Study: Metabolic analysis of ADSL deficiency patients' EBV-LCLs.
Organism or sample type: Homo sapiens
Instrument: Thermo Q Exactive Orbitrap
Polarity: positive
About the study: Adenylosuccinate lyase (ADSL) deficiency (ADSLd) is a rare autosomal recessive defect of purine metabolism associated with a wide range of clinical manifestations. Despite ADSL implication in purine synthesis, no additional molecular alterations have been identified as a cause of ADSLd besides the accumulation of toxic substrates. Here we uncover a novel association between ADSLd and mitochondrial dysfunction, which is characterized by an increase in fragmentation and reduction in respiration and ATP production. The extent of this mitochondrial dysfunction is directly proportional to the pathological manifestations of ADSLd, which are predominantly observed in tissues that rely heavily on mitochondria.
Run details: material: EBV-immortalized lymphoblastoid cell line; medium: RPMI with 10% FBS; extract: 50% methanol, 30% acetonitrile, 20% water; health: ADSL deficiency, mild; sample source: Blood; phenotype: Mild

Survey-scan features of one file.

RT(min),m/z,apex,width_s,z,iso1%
4.06,217.118,2.5e5,46,-,-
4.08,279.978,1.4e5,30,-,-
4.13,234.145,7.1e5,16,1,9
4.13,76.076,2.8e5,16,-,-
4.13,455.188,1.7e5,11,-,-
4.13,461.167,1.2e5,13,-,-
4.13,102.068,1.2e5,10,-,-
4.13,201.087,1.0e5,22,-,-
4.13,174.149,8.9e4,16,-,-
4.15,250.080,1.1e6,14,1,11
4.15,261.160,8.6e4,10,-,-
4.17,346.032,2.1e5,116,-,-
4.17,229.101,1.2e5,13,-,-
4.17,218.110,9.3e4,19,-,-
4.17,208.119,9.3e4,16,-,-
4.17,266.053,9.3e4,10,-,-
4.17,187.071,9.0e4,23,-,-
4.19,132.096,3.2e5,8,-,-
4.19,164.092,2.3e5,11,-,-
4.19,212.106,1.8e5,77,-,-
4.19,152.047,1.8e5,47,-,-
4.19,84.044,1.7e5,33,-,-
4.19,183.113,1.3e5,29,-,-
4.19,215.094,1.1e5,53,-,-
4.19,262.124,9.3e4,32,-,-
4.21,370.233,5.3e5,15,-,-
4.21,211.069,4.7e5,29,-,-
4.21,132.107,4.1e5,19,-,-
4.21,141.066,3.2e5,30,-,-
4.21,236.073,2.9e5,48,-,-
4.21,195.088,2.8e5,51,-,-
4.21,195.996,2.8e5,37,-,-
4.21,132.060,1.5e5,10,-,-
4.21,129.066,1.5e5,21,-,-
4.21,117.102,1.2e5,14,-,-
4.21,228.084,1.1e5,37,-,-
4.21,343.049,9.2e4,10,-,-
4.21,229.118,9.0e4,22,-,-
4.21,138.091,8.4e4,15,-,-
4.23,193.095,3.4e5,41,-,-
4.23,106.050,2.0e5,18,-,-
4.23,205.118,1.5e5,11,-,-
4.23,133.108,1.5e5,15,-,-
4.23,202.071,1.2e5,30,-,-
4.25,192.024,3.7e5,30,-,-
4.25,458.103,2.0e5,18,-,-
4.25,196.080,1.9e5,24,-,-
4.25,204.205,1.5e5,8,-,-
4.25,343.189,1.3e5,10,-,-
4.25,403.112,1.2e5,10,-,-
4.25,132.143,1.2e5,10,-,-
4.25,132.119,1.2e5,9,-,-
4.25,327.090,1.2e5,6,-,-
4.25,350.192,1.0e5,10,-,-
4.25,159.076,9.6e4,14,-,-
4.25,611.183,9.5e4,15,-,-
4.25,180.088,9.3e4,10,-,-
4.25,268.154,9.1e4,14,-,-
4.25,147.076,8.9e4,22,-,-
4.28,98.984,2.6e5,9,-,-
4.28,204.088,2.6e5,9,-,-
4.28,133.099,2.2e5,15,-,-
4.28,94.065,1.8e5,25,-,-
4.28,365.206,1.2e5,14,-,-
4.28,214.117,9.8e4,33,-,-
4.28,231.133,9.3e4,34,-,-
4.30,106.086,5.4e5,19,-,-
4.30,235.080,4.4e5,49,-,-
4.30,161.092,3.6e5,15,-,-
4.30,445.164,2.7e5,32,-,-
4.30,460.099,2.2e5,18,-,-
4.30,212.085,2.1e5,106,-,-
4.30,101.107,1.3e5,63,-,-
4.30,225.123,1.2e5,11,-,-
4.30,167.095,1.1e5,14,-,-
4.30,251.175,9.7e4,56,-,-
4.32,204.095,4.1e5,8,-,-
4.32,95.024,1.8e5,6,-,-
4.32,514.312,1.6e5,16,-,-
4.34,250.051,6.8e5,47,-,-
4.34,204.154,5.8e5,20,-,-
4.34,204.107,4.5e5,15,-,-
4.34,126.055,4.1e5,251,-,-
4.34,328.160,1.7e5,10,-,-
4.34,254.139,1.4e5,10,-,-
4.34,132.144,1.3e5,5,-,-
4.36,129.102,4.4e5,19,-,-
4.36,209.092,4.1e5,20,-,-
4.36,145.050,4.1e5,18,-,-
4.36,172.060,2.2e5,26,-,-
4.36,204.099,2.0e5,10,-,-
4.36,204.101,1.8e5,18,-,-
4.36,483.408,1.2e5,15,-,-
4.36,204.073,9.9e4,8,-,-
4.36,204.171,8.3e4,10,-,-
4.38,205.121,5.4e5,20,-,-
4.38,148.060,4.6e5,29,-,-
4.38,85.027,3.0e5,21,-,-
4.40,205.143,2.7e5,15,-,-
4.40,98.984,2.6e5,9,-,-
